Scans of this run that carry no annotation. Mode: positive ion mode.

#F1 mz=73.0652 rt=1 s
#1 (53.047, 41)
#2 (65.791, 43)
#3 (73.065, 100)

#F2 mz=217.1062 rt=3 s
#1 (55.055, 8)
#2 (69.070, 100)
#3 (83.050, 14)
#4 (89.060, 20)
#5 (101.060, 13)
#6 (111.044, 41)
#7 (111.117, 70)
#8 (129.054, 9)
#9 (129.127, 8)
#10 (131.001, 7)
#11 (155.070, 80)
#12 (173.080, 74)
#13 (176.984, 15)
#14 (217.105, 87)

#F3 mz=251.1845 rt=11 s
#1 (59.050, 19)
#2 (88.076, 3)
#3 (98.984, 5)
#4 (101.060, 5)
#5 (120.057, 15)
#6 (149.023, 100)
#7 (150.026, 3)
#8 (177.055, 5)
#9 (194.942, 5)
#10 (210.950, 5)
#11 (211.018, 3)
#12 (214.917, 11)
#13 (232.927, 10)
#14 (233.189, 2)

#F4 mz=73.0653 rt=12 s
#1 (50.638, 14)
#2 (56.050, 17)
#3 (63.979, 15)
#4 (65.834, 16)
#5 (73.065, 100)

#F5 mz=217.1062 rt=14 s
#1 (55.055, 6)
#2 (57.070, 8)
#3 (69.070, 100)
#4 (83.049, 11)
#5 (89.060, 20)
#6 (101.060, 8)
#7 (111.044, 42)
#8 (111.117, 64)
#9 (131.001, 4)
#10 (155.070, 65)
#11 (173.081, 59)
#12 (176.984, 13)
#13 (199.096, 4)
#14 (217.105, 66)

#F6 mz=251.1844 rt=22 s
#1 (59.050, 26)
#2 (98.984, 9)
#3 (101.060, 4)
#4 (120.057, 11)
#5 (149.023, 100)
#6 (150.026, 4)
#7 (177.054, 3)
#8 (186.921, 3)
#9 (194.941, 5)
#10 (204.933, 3)
#11 (210.952, 4)
#12 (211.019, 4)
#13 (214.918, 13)
#14 (232.928, 5)

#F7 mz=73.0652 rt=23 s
#1 (51.733, 8)
#2 (55.055, 21)
#3 (56.050, 15)
#4 (56.966, 9)
#5 (59.253, 8)
#6 (63.129, 8)
#7 (63.979, 6)
#8 (66.769, 8)
#9 (71.349, 8)
#10 (73.065, 100)

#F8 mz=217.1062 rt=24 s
#1 (69.070, 100)
#2 (73.065, 8)
#3 (83.050, 12)
#4 (83.086, 8)
#5 (89.060, 19)
#6 (101.060, 11)
#7 (111.044, 44)
#8 (111.117, 64)
#9 (132.994, 9)
#10 (155.070, 76)
#11 (173.080, 83)
#12 (176.984, 11)
#13 (199.096, 8)
#14 (217.105, 82)

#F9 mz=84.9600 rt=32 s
#1 (56.965, 100)
#2 (67.017, 14)
#3 (67.055, 11)
#4 (69.034, 7)
#5 (84.960, 34)

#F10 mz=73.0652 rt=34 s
#1 (55.055, 10)
#2 (56.050, 15)
#3 (60.264, 9)
#4 (63.143, 8)
#5 (66.127, 8)
#6 (73.065, 100)

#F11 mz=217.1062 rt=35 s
#1 (69.070, 100)
#2 (83.049, 14)
#3 (89.060, 18)
#4 (101.060, 8)
#5 (111.044, 42)
#6 (111.117, 66)
#7 (130.979, 7)
#8 (131.001, 9)
#9 (132.995, 7)
#10 (155.070, 72)
#11 (173.080, 60)
#12 (176.984, 13)
#13 (177.007, 7)
#14 (217.105, 74)

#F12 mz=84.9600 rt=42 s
#1 (56.965, 100)
#2 (67.017, 15)
#3 (67.055, 12)
#4 (83.090, 8)
#5 (84.960, 50)

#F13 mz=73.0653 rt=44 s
#1 (50.638, 9)
#2 (55.055, 29)
#3 (56.050, 9)
#4 (60.014, 6)
#5 (73.065, 100)

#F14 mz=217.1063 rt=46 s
#1 (55.055, 5)
#2 (57.071, 4)
#3 (69.070, 100)
#4 (73.065, 4)
#5 (83.050, 14)
#6 (89.060, 18)
#7 (101.060, 8)
#8 (111.044, 29)
#9 (111.117, 59)
#10 (155.070, 61)
#11 (173.080, 56)
#12 (176.985, 8)
#13 (199.096, 4)
#14 (217.105, 61)

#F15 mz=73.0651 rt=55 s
#1 (55.896, 19)
#2 (56.050, 28)
#3 (57.450, 18)
#4 (61.929, 18)
#5 (62.415, 21)
#6 (73.065, 100)

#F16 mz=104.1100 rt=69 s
#1 (58.066, 1)
#2 (60.081, 14)
#3 (68.983, 17)
#4 (86.993, 16)
#5 (104.107, 100)

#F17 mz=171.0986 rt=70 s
#1 (69.070, 7)
#2 (84.012, 11)
#3 (84.960, 29)
#4 (88.953, 17)
#5 (102.022, 11)
#6 (103.024, 6)
#7 (109.959, 14)
#8 (112.006, 68)
#9 (129.020, 7)
#10 (130.016, 100)
#11 (131.019, 28)
#12 (148.027, 7)
#13 (149.029, 8)
#14 (171.099, 25)

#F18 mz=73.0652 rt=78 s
#1 (50.111, 7)
#2 (53.413, 9)
#3 (56.966, 76)
#4 (57.045, 84)
#5 (58.066, 100)
#6 (59.073, 41)
#7 (65.573, 9)
#8 (67.055, 11)

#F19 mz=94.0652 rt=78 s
#1 (58.998, 14)
#2 (62.024, 5)
#3 (71.030, 100)
#4 (72.028, 9)
#5 (77.009, 6)
#6 (80.035, 24)
#7 (81.033, 3)
#8 (82.014, 22)
#9 (83.015, 3)
#10 (94.065, 38)

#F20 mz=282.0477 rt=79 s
#1 (61.051, 4)
#2 (65.078, 5)
#3 (70.066, 4)
#4 (84.912, 9)
#5 (102.886, 4)
#6 (169.095, 5)
#7 (194.998, 100)
#8 (208.030, 90)
#9 (223.055, 21)
#10 (228.881, 5)
#11 (272.913, 5)

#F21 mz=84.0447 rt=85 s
#1 (53.003, 1)
#2 (56.050, 25)
#3 (56.965, 2)
#4 (67.055, 1)
#5 (72.028, 3)
#6 (84.045, 100)

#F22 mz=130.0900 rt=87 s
#1 (84.045, 32)
#2 (84.081, 100)
#3 (85.084, 4)

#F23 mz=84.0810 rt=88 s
#1 (56.050, 20)
#2 (67.055, 1)
#3 (79.900, 1)
#4 (84.081, 100)

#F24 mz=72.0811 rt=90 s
#1 (51.776, 2)
#2 (52.067, 2)
#3 (53.039, 5)
#4 (55.055, 73)
#5 (55.872, 2)
#6 (56.050, 11)
#7 (56.058, 2)
#8 (57.058, 36)
#9 (59.124, 2)
#10 (72.081, 100)

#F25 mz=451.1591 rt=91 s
#1 (104.107, 13)
#2 (136.061, 39)
#3 (184.063, 100)
#4 (185.067, 4)
#5 (268.103, 13)

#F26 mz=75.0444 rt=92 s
#1 (56.965, 27)
#2 (57.034, 100)
#3 (58.066, 11)
#4 (58.310, 4)
#5 (60.263, 5)
#6 (75.045, 12)

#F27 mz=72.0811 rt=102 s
#1 (55.055, 68)
#2 (56.050, 5)
#3 (56.058, 2)
#4 (57.058, 25)
#5 (58.091, 2)
#6 (60.264, 3)
#7 (62.506, 2)
#8 (72.081, 100)

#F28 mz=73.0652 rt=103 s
#1 (56.050, 40)
#2 (56.058, 17)
#3 (59.162, 19)
#4 (69.249, 18)
#5 (73.065, 100)

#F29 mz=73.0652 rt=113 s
#1 (50.619, 8)
#2 (51.631, 10)
#3 (52.580, 10)
#4 (55.055, 24)
#5 (56.050, 22)
#6 (63.103, 10)
#7 (64.640, 11)
#8 (66.122, 10)
#9 (73.065, 100)

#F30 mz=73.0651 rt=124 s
#1 (55.055, 45)
#2 (59.733, 9)
#3 (69.430, 10)
#4 (73.065, 100)

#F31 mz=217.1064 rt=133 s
#1 (55.055, 11)
#2 (69.070, 100)
#3 (72.081, 13)
#4 (83.049, 18)
#5 (89.060, 19)
#6 (97.065, 11)
#7 (101.060, 7)
#8 (111.044, 43)
#9 (111.117, 59)
#10 (155.070, 66)
#11 (170.913, 37)
#12 (173.080, 63)
#13 (188.924, 20)
#14 (217.105, 83)

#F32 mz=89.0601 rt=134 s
#1 (56.965, 7)
#2 (61.029, 23)
#3 (72.045, 100)
#4 (72.081, 21)
#5 (89.060, 8)

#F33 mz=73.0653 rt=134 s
#1 (50.638, 7)
#2 (53.414, 8)
#3 (54.250, 8)
#4 (55.055, 17)
#5 (56.050, 22)
#6 (65.484, 9)
#7 (67.723, 8)
#8 (73.065, 100)

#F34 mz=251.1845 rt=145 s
#1 (59.050, 31)
#2 (98.984, 8)
#3 (101.060, 4)
#4 (113.060, 4)
#5 (120.057, 18)
#6 (126.055, 4)
#7 (135.116, 4)
#8 (138.054, 24)
#9 (141.055, 5)
#10 (149.023, 100)
#11 (150.028, 4)
#12 (151.075, 4)
#13 (197.080, 4)
#14 (199.060, 6)

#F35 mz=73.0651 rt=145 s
#1 (51.496, 8)
#2 (55.055, 49)
#3 (56.050, 20)
#4 (56.965, 12)
#5 (73.065, 100)

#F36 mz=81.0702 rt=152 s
#1 (53.039, 11)
#2 (79.055, 78)
#3 (81.070, 100)

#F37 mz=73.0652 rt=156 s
#1 (55.055, 28)
#2 (56.050, 10)
#3 (66.997, 9)
#4 (73.065, 100)

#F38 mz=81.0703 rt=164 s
#1 (79.055, 68)
#2 (81.070, 100)

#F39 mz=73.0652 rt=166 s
#1 (52.055, 9)
#2 (52.407, 9)
#3 (53.039, 10)
#4 (55.055, 23)
#5 (56.050, 15)
#6 (59.978, 11)
#7 (64.021, 11)
#8 (68.950, 11)
#9 (71.084, 13)
#10 (73.065, 100)

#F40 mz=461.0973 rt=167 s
#1 (98.984, 9)
#2 (127.015, 3)
#3 (281.107, 100)
#4 (282.111, 9)
#5 (309.101, 18)
#6 (335.079, 3)
#7 (353.090, 25)
#8 (359.026, 3)

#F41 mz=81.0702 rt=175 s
#1 (53.039, 7)
#2 (79.055, 82)
#3 (81.070, 100)

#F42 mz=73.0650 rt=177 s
#1 (55.055, 18)
#2 (56.050, 18)
#3 (73.065, 100)

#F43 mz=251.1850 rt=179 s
#1 (59.050, 24)
#2 (81.071, 3)
#3 (98.984, 14)
#4 (101.060, 5)
#5 (120.057, 15)
#6 (138.054, 3)
#7 (149.023, 100)
#8 (151.075, 5)
#9 (155.070, 4)
#10 (163.075, 5)
#11 (177.054, 4)
#12 (179.069, 3)
#13 (197.081, 4)
#14 (202.908, 3)

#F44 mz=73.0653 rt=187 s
#1 (53.410, 6)
#2 (55.055, 39)
#3 (56.050, 15)
#4 (56.965, 10)
#5 (57.034, 7)
#6 (58.268, 7)
#7 (59.074, 6)
#8 (67.274, 8)
#9 (71.065, 7)
#10 (73.065, 100)

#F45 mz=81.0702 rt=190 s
#1 (53.039, 7)
#2 (66.047, 4)
#3 (77.079, 4)
#4 (79.055, 52)
#5 (81.070, 100)

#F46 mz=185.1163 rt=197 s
#1 (83.086, 43)
#2 (84.960, 77)
#3 (93.070, 77)
#4 (99.969, 50)
#5 (107.086, 89)
#6 (117.979, 63)
#7 (121.101, 94)
#8 (125.096, 55)
#9 (139.075, 54)
#10 (139.111, 50)
#11 (143.063, 65)
#12 (149.096, 73)
#13 (167.107, 88)
#14 (185.115, 100)

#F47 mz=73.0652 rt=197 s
#1 (55.055, 42)
#2 (56.050, 11)
#3 (56.965, 11)
#4 (63.175, 5)
#5 (67.399, 7)
#6 (70.074, 5)
#7 (73.065, 100)

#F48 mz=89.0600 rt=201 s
#1 (56.965, 13)
#2 (61.029, 14)
#3 (72.045, 100)
#4 (72.081, 12)

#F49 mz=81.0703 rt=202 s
#1 (53.039, 7)
#2 (79.055, 81)
#3 (81.070, 100)

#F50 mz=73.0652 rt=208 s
#1 (51.496, 9)
#2 (55.055, 19)
#3 (55.805, 7)
#4 (56.050, 13)
#5 (56.965, 13)
#6 (65.207, 7)
#7 (68.847, 7)
#8 (73.065, 100)

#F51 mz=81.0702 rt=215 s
#1 (79.055, 71)
#2 (81.070, 100)

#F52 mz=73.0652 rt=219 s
#1 (51.790, 9)
#2 (55.055, 41)
#3 (56.050, 17)
#4 (59.162, 7)
#5 (60.013, 7)
#6 (67.321, 10)
#7 (68.844, 8)
#8 (73.065, 100)

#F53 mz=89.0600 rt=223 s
#1 (56.965, 13)
#2 (61.029, 22)
#3 (72.045, 100)
#4 (72.081, 21)
#5 (89.060, 5)

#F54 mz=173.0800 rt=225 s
#1 (67.055, 41)
#2 (81.070, 34)
#3 (85.065, 23)
#4 (95.086, 41)
#5 (97.065, 19)
#6 (98.984, 29)
#7 (109.065, 38)
#8 (109.101, 66)
#9 (113.060, 21)
#10 (127.075, 52)
#11 (132.003, 18)
#12 (137.059, 31)
#13 (155.070, 41)
#14 (173.079, 100)

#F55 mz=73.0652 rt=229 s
#1 (53.415, 7)
#2 (55.055, 21)
#3 (56.050, 8)
#4 (56.966, 12)
#5 (57.034, 9)
#6 (60.869, 7)
#7 (68.191, 8)
#8 (73.065, 100)

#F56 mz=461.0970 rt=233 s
#1 (54.011, 3)
#2 (149.872, 3)
#3 (157.933, 3)
#4 (196.198, 4)
#5 (265.144, 4)
#6 (281.107, 100)
#7 (282.109, 5)
#8 (309.102, 14)
#9 (353.091, 34)
#10 (359.027, 4)

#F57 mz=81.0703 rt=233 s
#1 (79.055, 62)
#2 (81.070, 100)

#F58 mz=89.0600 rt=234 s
#1 (56.965, 17)
#2 (61.029, 19)
#3 (72.045, 100)
#4 (72.081, 20)
#5 (89.060, 6)

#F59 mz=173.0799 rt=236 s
#1 (67.055, 41)
#2 (81.070, 42)
#3 (85.065, 23)
#4 (93.070, 22)
#5 (95.086, 39)
#6 (97.065, 22)
#7 (109.065, 33)
#8 (109.101, 60)
#9 (127.075, 53)
#10 (132.004, 24)
#11 (137.059, 31)
#12 (155.070, 37)
#13 (155.106, 24)
#14 (173.079, 100)

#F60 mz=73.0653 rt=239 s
#1 (50.794, 6)
#2 (53.006, 5)
#3 (55.055, 39)
#4 (56.050, 16)
#5 (56.965, 18)
#6 (62.695, 6)
#7 (73.065, 100)

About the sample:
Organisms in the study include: Bacteria, Fungi
Instrument: Q Exactive Plus
Material: building material coupon swab
Setting: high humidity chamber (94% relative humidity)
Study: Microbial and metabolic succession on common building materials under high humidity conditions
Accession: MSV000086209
